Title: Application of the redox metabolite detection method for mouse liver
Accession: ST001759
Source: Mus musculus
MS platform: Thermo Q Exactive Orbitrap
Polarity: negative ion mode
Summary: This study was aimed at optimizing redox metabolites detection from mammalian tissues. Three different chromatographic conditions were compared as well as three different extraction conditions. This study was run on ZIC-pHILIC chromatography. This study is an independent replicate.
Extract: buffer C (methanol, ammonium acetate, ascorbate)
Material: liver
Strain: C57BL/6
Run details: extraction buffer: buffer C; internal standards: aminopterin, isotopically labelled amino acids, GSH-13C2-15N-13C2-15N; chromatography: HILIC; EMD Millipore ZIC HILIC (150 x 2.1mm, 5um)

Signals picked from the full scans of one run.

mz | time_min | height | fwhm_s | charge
557.030 | 9.96 | 3.5e4 | 10 | -
170.947 | 9.96 | 3.3e4 | 8 | -
366.006 | 9.96 | 3.3e4 | 13 | -
166.015 | 9.96 | 3.1e4 | 11 | -
96.985 | 9.96 | 2.7e4 | 95 | -
459.031 | 9.96 | 2.6e4 | 7 | -
475.062 | 9.96 | 2.5e4 | 6 | -
448.996 | 9.96 | 2.5e4 | 13 | -
364.991 | 9.96 | 2.4e4 | 10 | -
447.991 | 9.96 | 2.1e4 | 13 | -
112.999 | 9.96 | 2.1e4 | 7 | -
371.020 | 9.98 | 1.4e5 | 12 | -
425.038 | 9.98 | 8.5e4 | 21 | -
393.049 | 9.98 | 8.5e4 | 7 | 1
595.022 | 9.98 | 4.4e4 | 10 | -
274.003 | 9.98 | 2.5e4 | 10 | -
379.069 | 9.98 | 2.4e4 | 3 | -
392.036 | 9.98 | 1.3e5 | 19 | 1
407.028 | 9.98 | 1.1e5 | 21 | 1
598.037 | 9.98 | 7.1e4 | 10 | 1
122.025 | 9.98 | 7.0e4 | 575 | -
389.030 | 9.98 | 5.4e4 | 10 | -
374.042 | 9.98 | 4.6e4 | 6 | -
216.135 | 9.98 | 4.4e4 | 14 | -
208.962 | 9.98 | 4.4e4 | 12 | -
406.032 | 9.98 | 3.8e4 | 27 | -
166.044 | 9.98 | 3.6e4 | 42 | -
792.036 | 9.98 | 2.9e4 | 7 | -
227.129 | 9.98 | 2.7e4 | 14 | -
138.980 | 9.98 | 2.5e4 | 8 | -
223.134 | 9.98 | 2.5e4 | 5 | -
483.182 | 9.98 | 2.5e4 | 7 | -
142.051 | 9.98 | 2.4e4 | 7 | -
108.045 | 9.98 | 2.3e4 | 7 | -
149.061 | 9.98 | 2.3e4 | 16 | -
248.946 | 9.98 | 2.2e4 | 19 | -
296.021 | 9.98 | 2.1e4 | 6 | -
518.069 | 9.98 | 2.1e4 | 10 | -
286.060 | 10.00 | 8.6e4 | 4 | -
466.002 | 10.00 | 5.2e4 | 15 | 1
395.064 | 10.00 | 4.0e4 | 15 | 1
340.125 | 10.00 | 2.9e4 | 8 | -
307.115 | 10.00 | 2.4e4 | 5 | -
211.001 | 10.02 | 1.8e5 | 15 | -
421.039 | 10.02 | 1.1e5 | 14 | 1
620.021 | 10.02 | 5.7e4 | 10 | -
413.075 | 10.02 | 4.5e4 | 11 | -
689.041 | 10.02 | 4.2e4 | 7 | -
334.126 | 10.02 | 3.2e4 | 14 | -
136.033 | 10.02 | 2.7e4 | 11 | -
259.022 | 10.02 | 2.6e4 | 13 | -
201.113 | 10.02 | 2.5e4 | 13 | -
107.934 | 10.02 | 2.3e4 | 10 | -
405.045 | 10.02 | 2.3e4 | 6 | -
341.026 | 10.04 | 4.5e4 | 11 | -
346.977 | 10.04 | 3.0e4 | 9 | -
426.057 | 10.06 | 1.7e5 | 16 | -
385.016 | 10.06 | 9.1e4 | 14 | -
273.038 | 10.06 | 7.7e4 | 16 | -
448.005 | 10.06 | 7.6e4 | 15 | -
553.048 | 10.06 | 6.5e4 | 9 | 1
341.005 | 10.06 | 5.5e4 | 10 | -
439.050 | 10.06 | 5.1e4 | 12 | -
750.063 | 10.06 | 4.2e4 | 9 | -
800.074 | 10.06 | 4.1e4 | 13 | -
323.014 | 10.06 | 4.0e4 | 15 | -
112.012 | 10.06 | 3.8e4 | 37 | -
194.082 | 10.06 | 3.5e4 | 255 | -
305.005 | 10.06 | 2.6e4 | 8 | -
531.050 | 10.06 | 2.1e4 | 13 | -
517.025 | 10.08 | 7.2e4 | 8 | -
337.056 | 10.08 | 5.4e4 | 12 | -
647.067 | 10.09 | 8.3e4 | 10 | 1
111.020 | 10.09 | 8.2e4 | 12 | -
133.014 | 10.09 | 8.2e4 | 16 | -
365.053 | 10.09 | 5.8e4 | 15 | -
217.016 | 10.09 | 4.5e4 | 19 | -
147.036 | 10.09 | 3.8e4 | 13 | -
210.029 | 10.09 | 3.3e4 | 11 | -
499.061 | 10.09 | 2.9e4 | 6 | -
208.046 | 10.09 | 2.8e4 | 23 | -
533.066 | 10.11 | 1.6e5 | 12 | 1
280.023 | 10.13 | 1.7e5 | 14 | -
345.011 | 10.13 | 1.5e5 | 14 | 1
185.057 | 10.13 | 9.9e4 | 13 | -
230.022 | 10.13 | 6.4e4 | 13 | -
493.027 | 10.13 | 5.2e4 | 9 | -
629.062 | 10.13 | 4.0e4 | 13 | -
366.992 | 10.13 | 2.9e4 | 19 | -
563.070 | 10.13 | 2.7e4 | 11 | -
401.006 | 10.13 | 2.4e4 | 14 | -
650.040 | 10.13 | 2.4e4 | 18 | -
213.143 | 10.13 | 2.1e4 | 22 | -
640.033 | 10.13 | 2.1e4 | 13 | -
203.067 | 10.17 | 1.5e5 | 15 | -
425.003 | 10.17 | 7.5e4 | 17 | -
149.034 | 10.17 | 5.9e4 | 26 | -
537.037 | 10.17 | 4.7e4 | 11 | -
247.049 | 10.17 | 4.5e4 | 15 | -
820.087 | 10.17 | 4.2e4 | 13 | -
